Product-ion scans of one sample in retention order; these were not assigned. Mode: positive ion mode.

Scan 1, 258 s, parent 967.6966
Peak m/z, RA
115.0706, 13
173.1242, 23
174.1282, 8
965.6813, 59
967.6974, 999

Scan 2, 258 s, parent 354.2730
Peak m/z, RA
58.9962, 58
87.0008, 123
89.0162, 144
95.0426, 40
101.0539, 30
103.0346, 999
104.0389, 57
107.0265, 34
109.0623, 28
119.0337, 52
135.0498, 28
163.1021, 78
171.0848, 25
205.0785, 24
227.1583, 30
237.0918, 28
298.2926, 66
299.1689, 29
352.2914, 66

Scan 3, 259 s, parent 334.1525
Peak m/z, RA
69.0215, 13
71.9976, 20
83.0411, 24
88.0321, 32
97.0594, 408
98.0638, 34
102.0503, 27
109.0599, 15
111.0779, 27
128.0694, 10
167.9639, 243
169.9610, 21
256.2443, 999
266.1714, 49
297.2762, 17
332.2273, 25

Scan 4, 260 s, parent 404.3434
Peak m/z, RA
71.0011, 320
72.0331, 326
79.0088, 192
81.0241, 272
86.0528, 163
90.0476, 637
91.0103, 184
93.0277, 244
95.0433, 532
105.0299, 271
107.0458, 449
109.0615, 309
119.0473, 284
121.0642, 390
123.0782, 152
131.0510, 161
133.0658, 423
135.0817, 398
137.0978, 125
147.0834, 232
159.0854, 132
161.1033, 165
173.1045, 168
236.1327, 120
310.2941, 171
334.2989, 353
402.2903, 123
404.3425, 999

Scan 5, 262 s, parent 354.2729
Peak m/z, RA
58.9979, 26
83.0409, 30
86.9994, 194
88.0685, 69
89.0160, 49
95.0419, 31
97.0233, 39
100.0342, 25
101.0554, 77
103.0346, 999
104.0388, 39
107.0296, 40
109.0623, 27
119.0312, 39
121.0613, 28
149.1027, 22
156.1065, 23
157.1119, 27
163.1024, 154
166.9537, 22
170.1224, 63
184.1393, 72
199.9392, 59
268.2506, 24
282.2594, 23
352.2471, 37
352.2861, 70
352.3457, 402

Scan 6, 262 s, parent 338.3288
Peak m/z, RA
88.0318, 30
102.0505, 29
116.0686, 11
199.9401, 19
256.2440, 999
257.2472, 169
258.2517, 14
297.2736, 12
336.3118, 13
338.3289, 160

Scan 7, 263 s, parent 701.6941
Peak m/z, RA
256.2440, 100
257.2477, 20
282.2623, 20
336.3138, 116
337.3167, 28
338.3289, 874
339.3325, 200
340.3359, 30
364.3461, 999
365.3495, 274
366.3528, 31
699.4806, 54
699.9814, 41

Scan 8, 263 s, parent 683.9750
Peak m/z, RA
85.0558, 12
89.0164, 58
107.0283, 14
117.0515, 23
133.0513, 109
144.0429, 24
166.0605, 19
167.9637, 22
177.0843, 41
178.0870, 13
188.0768, 14
221.1164, 14
250.2318, 14
282.2646, 14
283.1607, 13
295.0958, 11
295.1329, 15
303.1620, 17
324.3117, 999
325.3165, 91
350.3305, 20
364.3468, 668
365.3488, 70
375.1850, 11
377.2031, 15
642.4247, 19
681.4426, 15
681.5031, 13

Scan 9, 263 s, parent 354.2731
Peak m/z, RA
87.0002, 195
88.0324, 54
89.0169, 90
93.0272, 17
101.0547, 100
103.0347, 999
104.0365, 31
107.0319, 54
114.0556, 16
145.0887, 18
156.1075, 19
163.1023, 105
166.9564, 40
167.9635, 22
186.0958, 16
198.1601, 31
199.9393, 116
200.9429, 20
212.0833, 18
256.2437, 22
268.2473, 18
269.2499, 36
270.2534, 30
312.3104, 61
352.1883, 23
352.2428, 16
352.2874, 80
352.3428, 90

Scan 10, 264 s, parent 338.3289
Peak m/z, RA
69.0213, 36
83.0410, 85
86.0159, 29
88.0327, 28
95.0426, 46
97.0231, 46
97.0592, 92
100.0351, 54
107.0458, 32
109.0618, 45
111.0417, 42
111.0770, 41
114.0529, 54
121.0631, 62
125.0602, 36
128.0703, 35
135.0814, 92
139.0758, 37
149.1000, 78
163.1180, 30
165.9476, 28
169.9592, 30
199.9403, 48
256.2441, 999
257.2479, 169
303.2908, 39
336.3142, 30
338.3282, 256

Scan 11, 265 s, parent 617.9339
Peak m/z, RA
85.0556, 106
89.0163, 619
117.0521, 102
133.0509, 999
144.0438, 294
166.0610, 294
175.0675, 105
177.0842, 896
178.0892, 84
188.0761, 79
210.0936, 106
221.1159, 347
239.1277, 98
255.1541, 116
256.2448, 335
283.1553, 175
333.1712, 195
364.3475, 515
365.3492, 122
377.2021, 251
421.2298, 114
477.9807, 96
540.0029, 209
613.3422, 129
615.4518, 267
615.4736, 267

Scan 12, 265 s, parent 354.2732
Peak m/z, RA
83.0412, 41
87.0001, 169
88.0696, 31
89.0159, 110
101.0547, 47
103.0346, 999
104.0379, 100
107.0311, 76
109.0652, 20
119.0335, 36
139.0092, 22
145.0878, 28
157.0685, 20
163.1021, 184
164.1037, 20
165.9490, 43
166.9558, 54
175.1037, 20
199.9395, 250
200.9383, 25
201.9357, 36
256.2422, 113
257.2462, 27
270.2644, 50
334.2425, 23
352.1970, 41
352.2870, 107
352.3492, 44

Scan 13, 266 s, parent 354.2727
Peak m/z, RA
83.0412, 23
86.9999, 76
88.0335, 15
89.0164, 28
101.0542, 39
102.0522, 19
103.0344, 338
107.0300, 26
119.0344, 17
145.0862, 10
163.1011, 36
165.9467, 38
166.9556, 53
167.9580, 12
172.1408, 11
199.9398, 217
200.9468, 15
201.9345, 35
270.2610, 999
271.2638, 219
272.2672, 33
311.2926, 16
352.2842, 24
352.3458, 268

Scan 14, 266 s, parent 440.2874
Peak m/z, RA
119.0473, 28
121.0650, 7
124.0482, 7
137.0191, 6
145.0659, 10
167.9638, 20
173.0419, 13
240.1170, 11
280.1516, 482
281.1559, 90
282.1582, 11
309.1199, 6
342.1692, 6
345.2105, 7
357.1349, 21
358.2050, 275
359.2094, 61
362.2367, 167
363.2408, 44
364.3476, 41
365.3474, 12
437.2308, 7
437.3935, 9
438.2766, 8
438.3087, 6
438.4006, 12
438.4980, 24
440.2870, 999

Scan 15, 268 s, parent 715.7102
Peak m/z, RA
100.0711, 11
270.2607, 93
271.2643, 19
282.2623, 26
352.3454, 833
353.3484, 210
354.3528, 21
364.3461, 999
365.3495, 254
366.3528, 32
403.2947, 27
405.3084, 30

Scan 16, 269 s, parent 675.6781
Peak m/z, RA
100.0704, 10
282.2629, 28
312.3112, 999
313.3150, 217
314.3181, 22
362.3300, 12
364.3462, 712
365.3498, 171
366.3541, 24

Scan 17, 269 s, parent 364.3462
Peak m/z, RA
83.0409, 124
93.0282, 59
95.0425, 96
97.0582, 65
100.0347, 101
100.0699, 77
109.0596, 35
111.0432, 62
111.0778, 55
114.0504, 60
121.0615, 48
123.0783, 48
125.0579, 83
128.0703, 73
135.0816, 172
142.0870, 73
149.1012, 51
163.1156, 50
199.9393, 139
240.2464, 40
247.2205, 42
264.2467, 40
265.2298, 78
282.2615, 442
283.2686, 84
362.2773, 139
362.3264, 78
364.3468, 999

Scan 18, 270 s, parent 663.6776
Peak m/z, RA
199.9404, 16
270.2610, 81
271.2641, 18
312.3113, 999
313.3151, 215
314.3179, 26
352.3456, 609
353.3492, 159
354.3526, 20

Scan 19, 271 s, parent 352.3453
Peak m/z, RA
88.0320, 24
102.0504, 22
165.9478, 28
166.9557, 28
199.9403, 100
270.2610, 999
271.2645, 182
272.2675, 18
311.2906, 11
352.3458, 180

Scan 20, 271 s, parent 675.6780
Peak m/z, RA
199.9405, 31
247.2202, 10
282.2623, 35
312.3117, 896
313.3147, 190
314.3188, 17
326.3293, 16
338.3298, 74
339.3317, 18
352.3477, 11
362.3303, 22
364.3466, 999
365.3500, 272
366.3541, 30

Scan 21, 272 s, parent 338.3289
Peak m/z, RA
69.0213, 19
71.9968, 254
83.0406, 22
88.0316, 17
97.0591, 23
100.0343, 32
103.0350, 83
114.0525, 117
128.0713, 138
142.0891, 120
156.1067, 100
167.9642, 86
169.9611, 45
170.1236, 40
184.1417, 36
198.1599, 50
212.1777, 38
226.1944, 35
240.2107, 29
254.2282, 20
256.2439, 337
257.2470, 48
268.2456, 17
282.2621, 21
284.2800, 18
296.2837, 18
336.3145, 29
338.3291, 999

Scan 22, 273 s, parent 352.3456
Peak m/z, RA
88.0326, 10
103.0344, 43
165.9478, 278
166.9555, 260
167.9594, 17
199.9399, 999
200.9424, 67
201.9360, 22
270.2610, 393
271.2646, 74
284.2777, 68
285.2817, 11
350.3311, 25
352.3452, 103

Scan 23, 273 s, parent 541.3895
Peak m/z, RA
81.0243, 38
85.0206, 37
109.0252, 147
110.0320, 64
115.0737, 32
127.0398, 62
137.0980, 68
141.0570, 230
159.0160, 85
173.1240, 48
187.0157, 207
187.0686, 67
188.0191, 23
201.1415, 129
299.2245, 32
312.3127, 24
327.2211, 69
345.2328, 22
359.2501, 76
360.2522, 20
373.2301, 411
374.2357, 97
375.2318, 28
387.2470, 999
388.2507, 205
389.2474, 80
405.2580, 245
406.2606, 55

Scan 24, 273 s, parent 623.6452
Peak m/z, RA
310.2951, 12
312.3111, 320
313.3147, 73
331.9389, 14
393.9622, 23
413.9666, 16
415.9652, 13
455.9805, 20
475.9868, 23
477.9837, 55
540.0027, 118
541.0045, 14
558.0135, 42
622.0289, 999

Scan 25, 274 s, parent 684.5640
Peak m/z, RA
85.0569, 135
89.0160, 668
97.0604, 64
111.0775, 71
133.0504, 999
134.0536, 88
167.9633, 65
169.1651, 91
175.0677, 60
177.0835, 710
183.1819, 61
199.1438, 65
199.9404, 135
221.1156, 119
265.1449, 77
312.3135, 99
316.9140, 154
318.9138, 137
334.9266, 177
336.9272, 83
338.3279, 138
341.3298, 88
350.3294, 356
357.1362, 156
374.3333, 67
667.5345, 175
668.5396, 97
684.5618, 72

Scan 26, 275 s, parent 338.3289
Peak m/z, RA
71.9967, 192
83.0404, 14
95.0437, 15
97.0595, 21
100.0349, 30
103.0349, 26
109.0617, 12
114.0528, 105
116.0685, 15
128.0708, 124
142.0890, 120
156.1064, 84
167.9635, 181
168.9662, 19
169.9595, 27
170.1249, 62
184.1427, 44
198.1600, 30
212.1766, 34
226.1941, 21
240.2114, 29
254.2273, 24
256.2443, 95
257.2472, 18
268.2461, 25
282.2627, 23
296.2778, 18
338.3292, 999

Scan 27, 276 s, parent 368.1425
Peak m/z, RA
165.9479, 280
166.9556, 262
167.9490, 23
168.9520, 20
199.9401, 999
200.9423, 97
201.9364, 118

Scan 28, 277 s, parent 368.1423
Peak m/z, RA
165.9479, 281
166.9555, 258
167.9537, 26
168.9517, 23
199.9400, 999
200.9425, 98
201.9362, 126

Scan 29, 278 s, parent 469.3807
Peak m/z, RA
215.9291, 21
217.9271, 8
246.8958, 13
261.8692, 7
279.8796, 112
280.8824, 9
281.8779, 40
289.8753, 7
302.8980, 8
467.3308, 6
467.3704, 8
469.3811, 999

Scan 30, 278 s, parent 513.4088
Peak m/z, RA
95.0428, 13
107.0456, 10
114.0519, 9
121.0620, 11
122.0601, 7
123.0101, 7
123.0467, 8
137.0601, 15
167.9637, 13
171.0897, 9
171.1188, 9
173.0520, 7
174.9884, 29
192.1136, 7
203.1188, 7
209.0716, 21
255.1379, 8
281.1728, 13
323.2808, 14
326.3283, 11
340.3434, 9
341.3499, 13
347.2571, 8
475.2919, 7
510.4161, 9
511.2065, 7
511.3927, 192
513.4080, 999

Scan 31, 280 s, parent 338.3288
Peak m/z, RA
71.9964, 11
72.0324, 14
87.0004, 7
98.0172, 6
103.0345, 38
111.0405, 5
128.0720, 13
134.9776, 5
142.0885, 26
156.1062, 7
167.9637, 227
168.9668, 27
169.9599, 18
170.1265, 8
256.2441, 67
257.2467, 13
336.2533, 11
338.3293, 999

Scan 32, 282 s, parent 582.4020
Peak m/z, RA
115.0734, 32
116.0763, 7
117.0534, 7
122.0594, 11
173.1240, 34
174.1277, 6
185.1093, 8
216.1157, 19
217.1399, 5
218.1297, 35
231.1740, 16
284.2777, 5
311.2054, 9
366.3607, 31
367.3642, 9
369.2486, 8
371.2270, 9
427.2977, 8
429.2795, 7
465.3820, 8
582.4026, 999

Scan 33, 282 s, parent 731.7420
Peak m/z, RA
199.9400, 11
284.2778, 175
285.2813, 33
366.3626, 999
366.6869, 11
366.9064, 14
367.3655, 445
368.3688, 53

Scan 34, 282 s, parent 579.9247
Peak m/z, RA
58.9972, 60
80.9858, 107
115.0732, 356
117.0532, 250
118.0860, 88
173.1249, 999
175.1014, 83
197.0568, 56
215.1217, 62
216.1141, 175
217.1385, 68
218.1322, 169
231.1732, 198
233.1495, 85
311.2042, 74
366.3618, 345
367.3609, 122
369.2522, 71
371.2311, 93
387.2622, 115
429.2759, 99
445.3146, 103
487.3209, 81
561.3935, 68
577.3629, 71
577.4012, 58
578.3336, 60

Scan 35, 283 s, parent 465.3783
Peak m/z, RA
71.9967, 80
168.0515, 88
169.0546, 13
182.0694, 21
196.0498, 63
224.1217, 27
237.0930, 17
241.1121, 59
250.1399, 85
251.1416, 18
280.1890, 27
284.2777, 51
308.1859, 413
309.1883, 93
321.2314, 42
322.2387, 100
323.2443, 19
336.2563, 58
353.2469, 276
354.2525, 89
366.3618, 78
367.3644, 16
392.3224, 72
393.3246, 19
420.3172, 472
421.3227, 182
422.3240, 27
465.3778, 999

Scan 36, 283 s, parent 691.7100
Peak m/z, RA
199.9401, 47
284.2792, 116
285.2833, 20
324.3133, 18
326.3276, 999
327.3306, 196
328.3328, 35
355.1408, 40
356.1425, 14
357.1361, 40
358.1326, 10
359.2262, 31
366.3623, 817
367.3647, 224
368.3697, 27
689.5178, 21

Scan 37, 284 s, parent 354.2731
Peak m/z, RA
71.9960, 39
83.0400, 47
87.0006, 190
87.9773, 46
89.0156, 135
101.0557, 132
103.0345, 999
104.0383, 169
107.0303, 73
114.0533, 69
119.0347, 110
137.0616, 42
142.9037, 780
145.0666, 80
156.1002, 44
160.9178, 39
163.1010, 172
169.9604, 43
175.1054, 75
185.1036, 79
199.9419, 54
270.2595, 245
271.2667, 62
275.1781, 56
308.1472, 44
352.2614, 50
352.2883, 186
352.3450, 296

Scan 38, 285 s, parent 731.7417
Peak m/z, RA
184.0463, 13
199.9400, 270
200.9418, 24
201.9362, 39
284.2782, 137
285.2804, 29
364.3476, 22
366.3621, 999
367.3653, 276
368.1426, 28
368.3703, 31
392.3795, 36
393.3846, 13
729.5540, 10

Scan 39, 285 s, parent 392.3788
Peak m/z, RA
81.0247, 40
83.0410, 92
93.0269, 30
95.0435, 69
97.0229, 42
97.0597, 71
100.0348, 41
107.0451, 52
109.0620, 56
111.0414, 44
111.0778, 41
114.0531, 70
121.0635, 76
123.0794, 31
125.0594, 50
125.0955, 27
128.0717, 40
135.0820, 83
139.0775, 41
142.0880, 33
149.0996, 57
163.1167, 30
275.2558, 41
293.2682, 49
310.2957, 128
390.2441, 30
390.3621, 91
392.3793, 999

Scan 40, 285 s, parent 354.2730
Peak m/z, RA
58.9991, 41
87.0002, 190
87.9754, 47
89.0164, 47
101.0544, 90
103.0341, 999
107.0321, 48
109.0266, 44
119.0324, 86
121.0651, 41
123.0416, 45
123.0809, 74
124.0508, 46
142.9051, 856
157.0703, 93
159.0887, 38
160.9214, 44
163.1032, 77
169.9597, 70
171.0895, 50
213.1380, 66
227.1589, 38
270.2605, 121
275.1789, 58
284.2796, 65
352.2153, 50
352.2882, 110
352.3480, 322

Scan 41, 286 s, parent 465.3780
Peak m/z, RA
71.9959, 77
109.0618, 127
167.9612, 48
168.0507, 103
241.1153, 54
250.1341, 89
296.1933, 51
308.1863, 248
309.1907, 61
322.2375, 70
323.2408, 58
332.2241, 159
333.2296, 77
336.2575, 101
348.2626, 79
350.2395, 50
351.2412, 48
353.2473, 131
354.2501, 77
366.3615, 63
391.2752, 93
392.3217, 90
420.3212, 289
421.3164, 76
462.3679, 999
463.2987, 89
463.3708, 702
465.3783, 784

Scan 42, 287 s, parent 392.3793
Peak m/z, RA
83.0408, 94
93.0274, 42
95.0431, 50
97.0588, 101
100.0341, 51
107.0457, 31
109.0612, 38
111.0415, 33
111.0770, 36
114.0530, 59
121.0641, 51
123.0806, 35
125.0591, 33
128.0715, 46
134.0613, 156
135.0827, 62
139.0774, 34
142.0886, 32
149.0990, 55
163.1171, 40
188.1159, 29
275.2555, 45
293.2668, 44
310.2948, 117
320.2228, 85
321.2305, 49
390.3641, 56
392.3795, 999

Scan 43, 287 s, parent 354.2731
Peak m/z, RA
87.0002, 141
101.0539, 23
102.0515, 32
103.0345, 656
107.0326, 26
114.0546, 23
119.0379, 23
121.0648, 34
142.0901, 32
142.9057, 337
144.8989, 23
145.0878, 33
156.1069, 38
163.1035, 45
165.9494, 27
167.9638, 31
169.9604, 45
199.9392, 70
209.0566, 26
252.2497, 75
253.2529, 24
270.2617, 999
271.2653, 222
272.2631, 37
275.1778, 32
276.1843, 24
352.2870, 114
352.3459, 450

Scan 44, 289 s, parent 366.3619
Peak m/z, RA
83.0409, 11
88.0311, 21
97.0589, 11
102.0501, 19
109.0608, 11
135.0812, 12
165.9477, 153
166.9556, 169
167.9600, 13
179.9659, 28
180.9735, 18
199.9402, 557
200.9429, 46
201.9366, 22
213.9576, 85
284.2777, 999
285.2818, 200
286.2860, 24
325.3081, 22
364.2885, 18
364.3474, 11
366.3620, 190

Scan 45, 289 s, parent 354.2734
Peak m/z, RA
83.0404, 32
87.0006, 108
87.9790, 48
89.0160, 81
97.0238, 23
101.0193, 30
101.0539, 84
103.0344, 999
104.0349, 40
107.0295, 87
114.0505, 40
119.0318, 56
123.0082, 32
123.0414, 34
142.9044, 135
144.1048, 24
147.0846, 30
160.9220, 25
163.1028, 148
165.9474, 30
173.1039, 23
199.9422, 36
270.2599, 232
271.2648, 113
275.1788, 44
352.1917, 24
352.2827, 145
352.3455, 496

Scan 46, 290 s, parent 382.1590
Peak m/z, RA
165.9477, 263
166.9553, 241
167.9551, 22
168.9524, 20
199.9401, 999
200.9422, 98
201.9363, 133
298.2951, 21

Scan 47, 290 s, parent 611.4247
Peak m/z, RA
115.0733, 27
117.0532, 11
167.9637, 134
173.1245, 44
174.1283, 7
231.1739, 12
280.2448, 32
357.2122, 6
371.2304, 6
429.2800, 8
447.2456, 7
448.2282, 89
449.2330, 7
609.3386, 9
611.4247, 999

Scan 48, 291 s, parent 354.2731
Peak m/z, RA
83.0383, 42
85.0561, 19
87.0000, 177
89.0194, 32
101.0555, 90
103.0349, 999
104.0382, 26
107.0303, 19
121.0269, 22
121.0647, 34
123.0450, 46
123.0766, 31
124.0501, 25
133.0665, 22
139.0392, 19
140.0735, 23
142.9050, 117
145.0674, 27
163.1013, 85
169.9585, 19
186.1572, 24
199.9416, 37
270.2606, 83
295.1310, 26
334.9305, 20
352.1991, 28
352.2850, 127
352.3469, 435

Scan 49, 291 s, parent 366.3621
Peak m/z, RA
88.0319, 23
102.0508, 15
116.0685, 12
157.0693, 12
165.9472, 54
166.9545, 43
179.9661, 51
180.9725, 33
199.9405, 152
213.9565, 91
284.2780, 999
285.2819, 199
286.2809, 11
325.3091, 18
364.2878, 23
364.3431, 12
366.3630, 211

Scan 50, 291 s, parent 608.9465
Peak m/z, RA
80.9849, 66
115.0740, 518
117.0522, 154
173.1248, 999
174.1270, 163
175.1028, 114
185.1066, 89
214.1319, 55
231.1724, 206
232.1770, 70
233.1533, 64
243.1555, 62
255.1360, 73
289.2204, 94
357.2093, 115
371.2299, 89
429.2756, 87
445.3057, 89
495.2589, 101
563.3795, 76
607.4163, 93

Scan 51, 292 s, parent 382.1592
Peak m/z, RA
88.0320, 19
102.0505, 14
116.0685, 12
165.9480, 260
166.9554, 256
167.9490, 24
168.9520, 20
199.9399, 999
200.9430, 105
201.9360, 115
213.9570, 19
284.2776, 20
298.2944, 660
299.2979, 156
300.3019, 32
380.3188, 10
380.3775, 151

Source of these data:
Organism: Pseudo-nitzschia multistriata
Mass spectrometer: impact HD
Study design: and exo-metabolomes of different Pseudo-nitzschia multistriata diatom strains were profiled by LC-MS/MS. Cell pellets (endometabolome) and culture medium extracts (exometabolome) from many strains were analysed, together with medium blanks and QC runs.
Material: culture supernatant (exometabolome)
Extract: methanol; C18 solid phase extraction
Project: Pseudo-nitzschia multistriata
Keywords: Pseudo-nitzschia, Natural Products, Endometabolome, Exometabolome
